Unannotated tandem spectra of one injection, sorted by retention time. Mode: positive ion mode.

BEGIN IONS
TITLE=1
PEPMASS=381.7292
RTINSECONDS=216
89.061 33
98.977 25
107.050 100
133.087 26
158.998 20
177.008 39
207.034 28
218.102 25
225.048 23
233.070 20
251.082 36
268.099 30
277.100 32
291.094 30
309.104 18
379.175 26
379.214 61
380.213 27
END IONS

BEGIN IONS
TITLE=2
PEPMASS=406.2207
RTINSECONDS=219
89.060 10
133.088 9
174.076 2
177.114 4
196.087 3
207.056 6
218.101 2
233.073 4
240.111 3
251.083 7
277.099 7
381.698 3
389.202 2
391.211 2
403.211 10
403.714 16
404.215 8
406.220 100
END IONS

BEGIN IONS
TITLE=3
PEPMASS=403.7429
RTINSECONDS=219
89.061 78
133.087 100
144.079 30
174.074 35
177.115 68
196.089 52
207.055 63
218.100 48
233.071 62
240.113 45
247.087 29
251.082 99
262.128 28
277.097 70
284.143 33
319.109 27
321.126 41
381.196 67
END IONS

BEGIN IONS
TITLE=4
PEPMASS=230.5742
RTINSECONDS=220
77.040 10
95.050 12
100.992 3
105.035 78
106.039 8
117.002 5
119.003 4
145.019 5
149.062 27
160.993 25
163.030 9
179.004 49
180.006 5
181.040 4
197.014 81
198.018 7
215.025 100
216.029 9
END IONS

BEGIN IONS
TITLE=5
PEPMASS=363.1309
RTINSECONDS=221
105.035 71
107.050 70
149.060 20
163.030 28
179.004 27
181.042 35
197.015 52
215.025 100
230.071 35
233.091 38
247.068 32
265.077 50
267.056 27
285.066 49
289.078 29
307.086 21
347.198 79
349.200 29
END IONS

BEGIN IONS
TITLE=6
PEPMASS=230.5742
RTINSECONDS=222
77.040 9
95.050 11
105.035 84
106.039 8
117.002 5
119.003 4
145.019 5
149.062 29
150.064 4
160.993 24
163.030 8
179.004 50
180.007 5
181.040 4
197.014 79
198.018 7
215.025 100
216.029 9
END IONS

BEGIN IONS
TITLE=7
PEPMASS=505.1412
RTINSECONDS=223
160.993 9
179.004 20
181.050 4
197.014 37
198.018 3
215.025 50
216.029 4
241.041 2
249.046 15
250.049 2
267.057 76
268.060 10
285.067 100
286.071 12
295.052 98
296.055 13
313.062 78
314.066 13
END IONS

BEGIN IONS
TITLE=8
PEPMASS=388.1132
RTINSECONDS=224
105.035 56
145.019 6
149.062 17
153.056 15
154.062 6
160.994 7
163.030 12
179.003 28
181.052 100
182.054 11
185.082 9
197.014 46
215.025 53
249.045 8
267.057 33
282.085 17
285.068 41
287.017 10
END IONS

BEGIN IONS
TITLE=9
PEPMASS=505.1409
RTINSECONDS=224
160.993 9
179.004 22
181.050 4
197.014 37
198.017 3
215.025 49
216.028 3
233.036 3
233.080 4
249.046 14
267.057 76
268.061 9
285.067 100
286.071 14
295.051 94
296.054 13
313.062 83
314.067 11
END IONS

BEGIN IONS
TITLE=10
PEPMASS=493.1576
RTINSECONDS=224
105.035 10
151.041 17
153.057 10
179.003 9
181.051 100
182.056 13
185.083 21
197.014 15
215.025 25
224.054 9
233.082 8
249.047 8
267.057 32
281.138 9
285.067 42
303.034 7
388.112 20
403.094 8
END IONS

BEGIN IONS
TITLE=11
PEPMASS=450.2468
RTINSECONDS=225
89.061 6
133.087 6
144.078 2
177.112 4
207.057 3
215.024 2
218.103 2
233.080 6
240.113 2
247.089 2
251.080 3
267.056 2
277.098 4
425.224 3
447.238 24
447.740 12
448.244 6
450.247 100
END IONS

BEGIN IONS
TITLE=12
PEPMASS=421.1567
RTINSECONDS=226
105.034 12
151.039 9
156.104 11
179.004 9
181.050 14
211.067 14
217.078 11
229.077 57
233.083 16
247.087 100
248.092 9
300.124 18
301.096 18
312.123 12
330.140 10
405.197 10
418.244 9
419.232 30
END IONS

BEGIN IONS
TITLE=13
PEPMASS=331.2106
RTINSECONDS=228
105.034 15
149.061 29
150.064 3
167.110 4
211.067 5
217.081 4
229.076 17
231.057 3
235.089 4
243.086 4
247.087 27
255.093 3
257.108 4
273.104 5
283.089 4
301.099 17
329.186 4
331.212 100
END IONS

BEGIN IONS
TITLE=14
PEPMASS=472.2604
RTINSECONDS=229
89.060 7
133.088 6
144.079 4
177.114 6
233.081 7
259.090 3
261.110 6
263.126 2
265.143 5
267.162 2
275.080 4
277.100 4
301.097 3
333.128 2
469.251 24
469.754 12
470.255 8
472.261 100
END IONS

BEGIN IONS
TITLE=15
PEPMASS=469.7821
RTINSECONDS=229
89.061 22
133.087 29
144.078 13
163.077 9
177.115 16
221.140 14
233.079 19
251.084 12
257.068 15
261.113 41
275.080 28
277.097 11
385.053 9
449.255 15
467.228 37
467.264 100
468.239 20
468.263 28
END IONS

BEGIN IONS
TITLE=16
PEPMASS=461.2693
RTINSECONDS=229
89.063 10
133.086 11
167.109 20
177.116 10
204.048 21
233.079 100
234.085 15
245.072 14
249.145 20
251.166 34
263.082 17
275.083 27
279.089 12
285.062 10
301.100 11
458.262 16
459.243 16
461.271 15
END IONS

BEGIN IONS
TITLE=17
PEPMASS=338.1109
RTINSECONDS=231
161.061 15
179.004 35
197.012 64
215.024 51
221.081 24
239.063 20
258.962 30
267.060 23
275.084 36
277.106 19
285.068 16
289.103 16
293.151 30
318.209 40
321.222 65
335.183 64
336.187 100
338.112 43
END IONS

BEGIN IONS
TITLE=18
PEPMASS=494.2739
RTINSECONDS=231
89.061 3
133.088 5
144.079 4
166.092 2
177.115 3
211.147 1
221.142 1
233.077 2
240.115 1
251.086 2
262.128 1
263.083 1
311.084 1
391.199 1
491.266 15
491.767 10
492.272 5
494.274 100
END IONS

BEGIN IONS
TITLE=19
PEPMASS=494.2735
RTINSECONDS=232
89.061 3
133.088 7
144.079 4
161.060 2
177.115 4
201.048 2
209.070 2
211.145 2
215.027 4
233.079 4
281.176 3
311.084 3
385.047 2
469.252 2
491.261 16
491.769 11
492.270 7
494.274 100
END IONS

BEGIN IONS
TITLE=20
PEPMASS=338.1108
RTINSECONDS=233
160.997 12
179.007 22
191.159 12
193.135 11
197.016 38
209.074 13
211.148 11
215.025 59
237.162 30
258.964 34
267.058 18
293.158 13
293.224 29
321.221 24
322.221 12
335.186 22
336.190 100
338.112 26
END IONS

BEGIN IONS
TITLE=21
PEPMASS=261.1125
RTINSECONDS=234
98.986 8
105.036 15
131.004 7
144.996 7
161.074 8
163.035 7
163.070 7
173.047 8
187.067 8
191.065 16
197.020 7
204.093 8
209.072 33
215.025 15
218.144 16
236.958 9
246.139 100
247.144 14
END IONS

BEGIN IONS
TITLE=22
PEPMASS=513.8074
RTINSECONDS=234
89.061 67
133.088 100
144.080 41
175.150 22
177.115 54
193.162 31
211.171 24
233.076 28
240.114 20
277.107 26
305.139 34
318.176 74
493.265 19
511.185 29
511.287 31
512.196 20
512.248 17
512.298 24
END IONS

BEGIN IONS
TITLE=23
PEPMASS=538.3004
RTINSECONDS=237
89.060 4
133.087 4
144.078 3
166.092 2
177.113 4
221.143 2
259.088 3
277.099 4
301.100 2
314.127 2
323.146 6
323.187 1
337.108 3
499.154 2
535.292 14
535.795 5
536.295 4
538.301 100
END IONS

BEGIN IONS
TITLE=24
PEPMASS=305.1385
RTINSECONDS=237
105.035 8
179.004 16
180.104 8
197.015 25
201.052 8
203.061 6
207.059 5
215.024 27
217.072 6
217.098 8
241.075 16
257.100 6
259.087 24
277.098 12
287.180 8
290.212 9
303.213 9
305.140 100
END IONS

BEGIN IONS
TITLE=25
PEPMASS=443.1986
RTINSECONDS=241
145.031 8
177.056 11
225.079 7
233.081 100
234.084 13
237.113 8
243.092 10
247.090 9
259.090 8
261.105 13
277.097 9
385.187 10
428.317 6
430.337 6
440.272 9
441.216 14
441.247 14
441.298 11
END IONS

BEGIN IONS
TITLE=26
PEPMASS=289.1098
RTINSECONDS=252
153.055 24
197.014 14
201.075 15
203.095 20
219.079 27
220.088 26
221.109 29
229.077 21
233.094 100
234.099 15
246.226 25
247.088 87
265.100 15
271.149 50
272.203 26
274.220 51
276.150 16
287.175 35
END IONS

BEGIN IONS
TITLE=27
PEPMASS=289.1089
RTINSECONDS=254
120.082 17
133.086 15
160.114 13
184.099 13
185.088 12
193.077 15
203.097 26
211.069 15
219.089 14
221.109 40
229.078 31
233.094 20
246.224 31
247.088 79
265.098 19
272.205 23
273.202 16
274.218 100
END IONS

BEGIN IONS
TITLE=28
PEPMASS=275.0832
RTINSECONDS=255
84.961 9
91.059 8
127.008 7
137.046 7
151.125 8
203.101 10
209.077 6
215.030 8
216.945 16
231.062 6
233.970 10
234.955 100
235.956 8
245.075 7
247.091 8
247.119 7
252.967 21
257.099 7
END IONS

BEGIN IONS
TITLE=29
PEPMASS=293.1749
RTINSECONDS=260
125.061 5
152.133 4
163.115 3
165.141 5
166.148 5
179.005 5
179.157 4
197.014 6
203.063 2
215.026 6
221.073 3
233.079 3
249.235 9
274.222 6
277.230 100
278.234 8
291.157 3
293.177 9
END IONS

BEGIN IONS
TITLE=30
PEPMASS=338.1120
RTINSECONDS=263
165.140 11
167.072 25
179.003 15
215.026 17
217.079 21
243.092 16
255.093 32
258.967 20
273.103 91
274.108 13
291.114 100
291.211 20
303.248 11
321.260 15
335.187 29
336.188 98
336.254 14
338.112 30
END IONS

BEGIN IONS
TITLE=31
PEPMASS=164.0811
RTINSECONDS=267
77.040 23
84.961 5
91.056 2
95.051 32
105.010 3
105.037 100
106.041 9
119.002 3
141.028 5
END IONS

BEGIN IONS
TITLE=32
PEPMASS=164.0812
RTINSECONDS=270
77.040 19
78.044 1
95.050 23
96.054 2
105.036 100
106.039 8
END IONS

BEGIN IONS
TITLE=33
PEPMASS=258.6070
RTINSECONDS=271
77.040 5
95.050 6
105.035 86
106.039 8
112.993 4
133.019 5
160.994 23
163.078 21
179.005 48
191.061 4
193.021 6
197.015 76
198.020 7
211.030 9
215.026 100
216.030 9
229.041 5
233.037 5
END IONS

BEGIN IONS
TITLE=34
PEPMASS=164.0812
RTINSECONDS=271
77.040 23
78.043 2
95.051 23
96.054 2
105.036 100
106.040 10
END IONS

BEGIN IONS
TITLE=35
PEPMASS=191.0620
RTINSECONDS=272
77.040 22
81.071 4
95.052 23
96.995 6
98.987 10
105.036 100
106.039 12
112.992 34
115.008 26
119.032 7
131.004 14
133.019 26
136.079 4
149.016 10
151.029 26
189.046 4
191.060 14
END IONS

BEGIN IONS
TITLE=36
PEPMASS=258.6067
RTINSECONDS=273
77.040 5
95.050 6
105.035 94
106.039 9
131.005 4
133.019 5
160.994 25
163.078 25
179.005 48
180.008 5
193.019 4
197.015 80
198.019 9
211.031 8
215.026 100
216.029 10
229.041 5
233.036 6
END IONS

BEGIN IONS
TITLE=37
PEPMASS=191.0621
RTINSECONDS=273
77.039 14
95.049 16
98.987 5
105.036 100
106.038 7
112.992 22
115.009 31
117.001 5
131.003 23
133.020 22
149.013 10
151.031 23
167.024 9
169.040 7
171.035 5
173.053 7
179.004 8
191.060 20
END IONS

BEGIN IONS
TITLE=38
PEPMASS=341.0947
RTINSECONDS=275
105.035 100
150.988 18
163.078 38
168.998 10
179.004 11
183.029 13
197.015 27
201.036 21
203.033 13
209.030 15
212.987 12
215.025 43
241.069 22
243.065 39
245.073 19
253.023 10
263.082 18
295.087 10
END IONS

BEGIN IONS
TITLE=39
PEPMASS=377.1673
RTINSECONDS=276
105.035 27
145.072 9
160.995 14
173.051 4
179.005 29
191.062 12
197.016 48
197.087 25
206.093 12
209.071 12
215.026 64
216.030 5
258.106 100
259.108 5
277.080 12
295.090 54
296.094 8
313.100 27
END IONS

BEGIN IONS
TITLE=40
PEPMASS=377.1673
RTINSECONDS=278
105.036 25
145.073 9
160.994 13
173.051 4
179.005 29
191.062 11
197.016 48
197.087 25
206.092 14
209.072 13
215.026 62
255.057 5
258.106 100
259.109 5
277.079 10
295.090 59
296.093 9
313.100 29
END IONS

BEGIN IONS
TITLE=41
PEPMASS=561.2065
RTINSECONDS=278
160.994 6
179.004 14
197.016 24
215.026 30
237.047 3
255.058 7
261.114 8
277.080 6
295.090 51
296.094 6
313.100 51
314.106 10
323.085 100
324.088 17
341.095 75
342.100 12
353.236 4
515.201 4
END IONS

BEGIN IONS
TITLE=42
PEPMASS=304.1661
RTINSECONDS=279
105.035 33
160.994 22
179.004 43
191.063 15
197.016 64
209.074 11
213.084 11
215.027 100
229.079 16
231.094 31
243.094 11
247.089 23
251.100 15
269.111 62
271.127 12
287.121 70
288.124 11
295.087 11
END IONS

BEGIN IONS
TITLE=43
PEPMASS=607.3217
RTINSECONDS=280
247.089 4
261.112 4
269.111 7
287.121 8
333.178 2
351.188 12
352.194 2
353.235 2
365.142 3
366.145 6
369.200 45
370.203 11
387.211 100
388.214 24
389.215 4
605.335 2
605.374 2
607.323 7
END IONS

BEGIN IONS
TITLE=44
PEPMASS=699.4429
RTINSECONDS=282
229.079 1
247.090 3
269.110 2
287.120 3
351.189 6
353.236 7
354.237 2
367.212 4
369.200 82
370.204 16
371.207 3
373.197 1
385.194 2
387.210 100
388.213 19
389.217 3
697.427 2
699.441 13
END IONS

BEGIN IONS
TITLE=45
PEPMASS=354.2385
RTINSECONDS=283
95.086 13
123.117 19
151.127 12
152.135 13
197.017 16
215.024 20
235.095 11
247.091 13
267.059 10
283.124 19
285.074 13
289.232 81
290.234 16
307.241 100
308.246 53
335.271 11
352.221 38
354.239 66
END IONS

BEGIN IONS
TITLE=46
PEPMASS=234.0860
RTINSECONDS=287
97.104 12
105.034 19
131.004 19
153.025 29
160.114 13
171.035 60
175.032 12
175.140 24
183.033 14
189.046 76
197.017 15
199.068 15
201.047 28
207.057 21
209.051 43
215.027 23
227.063 100
232.211 81
END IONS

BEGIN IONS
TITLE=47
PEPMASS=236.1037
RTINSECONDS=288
105.035 97
131.004 17
149.015 11
153.025 38
163.078 29
171.036 50
175.029 13
183.036 19
189.047 77
193.043 14
199.065 11
201.045 18
207.059 24
209.053 45
215.029 19
215.062 16
227.064 100
228.067 12
END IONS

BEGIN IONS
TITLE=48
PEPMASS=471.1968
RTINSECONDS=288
227.063 30
227.131 6
233.083 29
245.074 83
245.141 8
246.077 10
259.094 15
261.114 95
262.119 15
263.084 100
264.090 8
283.091 12
291.119 9
301.101 69
302.104 11
319.111 29
469.281 7
471.196 79
END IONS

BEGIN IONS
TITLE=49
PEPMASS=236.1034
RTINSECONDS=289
105.036 100
131.003 12
149.015 14
153.025 32
163.080 21
171.036 42
175.033 11
179.006 9
183.037 16
189.047 61
193.042 8
197.017 16
199.067 8
201.047 18
207.061 19
209.054 40
215.027 19
227.063 80
END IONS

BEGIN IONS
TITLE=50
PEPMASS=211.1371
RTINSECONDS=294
77.041 11
84.961 5
95.052 4
105.036 100
105.073 4
106.040 5
107.049 5
107.087 4
133.107 3
135.119 4
139.019 4
149.063 48
153.024 4
175.030 6
175.987 5
189.047 6
195.039 3
201.042 4
END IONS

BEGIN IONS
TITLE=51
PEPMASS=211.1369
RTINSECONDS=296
81.072 6
83.085 3
84.961 8
91.058 6
93.071 3
95.052 11
105.036 100
105.073 5
107.049 5
110.979 3
119.086 3
133.105 4
149.063 41
150.064 6
176.984 4
197.054 4
199.066 4
209.205 4
END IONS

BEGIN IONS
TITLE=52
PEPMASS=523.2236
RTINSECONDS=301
117.074 15
121.104 9
159.119 9
201.129 23
247.091 11
261.115 26
262.120 11
263.085 10
283.142 10
343.155 15
403.178 40
404.184 11
463.200 67
464.205 28
520.304 34
520.345 21
521.347 67
523.223 100
END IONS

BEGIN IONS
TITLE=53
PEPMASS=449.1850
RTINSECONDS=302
125.099 4
139.116 3
142.161 8
171.103 4
193.122 4
203.131 3
227.134 4
233.081 5
241.148 4
245.142 6
259.159 4
261.112 4
271.211 3
333.100 23
334.105 4
446.311 4
447.290 46
449.185 100
END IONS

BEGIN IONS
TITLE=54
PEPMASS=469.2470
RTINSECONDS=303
95.088 4
163.119 5
225.115 7
227.131 4
233.084 32
247.089 4
249.115 4
261.115 100
262.120 11
267.127 5
281.140 7
353.197 3
387.213 4
466.258 11
467.238 16
467.271 15
467.353 5
469.249 49
END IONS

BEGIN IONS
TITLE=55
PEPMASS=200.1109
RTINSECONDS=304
80.051 4
81.035 2
106.067 16
107.075 14
108.046 17
109.054 100
110.059 4
125.005 2
155.089 2
158.972 2
167.077 4
174.987 3
176.984 7
180.087 1
183.082 1
185.088 7
194.993 2
200.111 26
END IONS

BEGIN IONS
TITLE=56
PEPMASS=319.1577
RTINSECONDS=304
95.087 5
133.065 4
149.059 9
181.055 4
197.016 6
197.120 24
201.046 4
213.051 4
215.026 11
231.092 5
260.135 4
261.117 13
266.957 4
303.255 5
305.265 5
317.179 8
317.224 7
319.158 100
END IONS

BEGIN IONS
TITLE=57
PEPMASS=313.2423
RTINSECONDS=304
83.087 6
93.072 6
95.088 7
105.036 39
107.088 6
109.103 7
131.090 6
133.103 6
135.119 5
141.129 13
145.106 5
149.063 100
151.115 7
153.131 5
163.077 5
263.087 6
265.231 5
275.208 6
END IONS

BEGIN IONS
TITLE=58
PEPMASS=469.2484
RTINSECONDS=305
129.054 6
133.068 5
172.140 4
233.084 40
234.087 6
261.115 100
262.121 8
277.074 14
347.113 4
351.189 4
381.099 14
385.195 4
466.254 8
466.297 4
466.351 3
467.262 12
467.354 6
469.247 74
END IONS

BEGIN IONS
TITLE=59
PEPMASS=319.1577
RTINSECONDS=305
105.034 7
105.070 4
121.067 4
149.061 4
150.065 6
179.061 4
197.013 9
197.117 20
198.125 4
201.047 4
201.087 5
203.075 5
215.027 12
247.090 5
261.114 15
305.264 31
317.181 7
319.158 100
END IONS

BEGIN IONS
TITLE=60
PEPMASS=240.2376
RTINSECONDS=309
77.039 5
85.102 3
95.051 8
95.088 5
105.036 100
106.039 14
109.104 5
149.025 6
163.032 3
163.079 30
164.083 6
183.178 13
189.052 3
197.016 5
200.130 5
215.028 8
237.104 5
240.236 100
END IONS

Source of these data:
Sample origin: Homo sapiens
Instrument: impact
Material: feces
Clinical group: type 1 diabetes
Extract: methanol-water (1:1)
Method: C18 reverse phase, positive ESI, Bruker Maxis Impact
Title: SEED Grants - - Fecal
Tags: GNPS, SEED Grants, Metabolomics, Fecal
Repository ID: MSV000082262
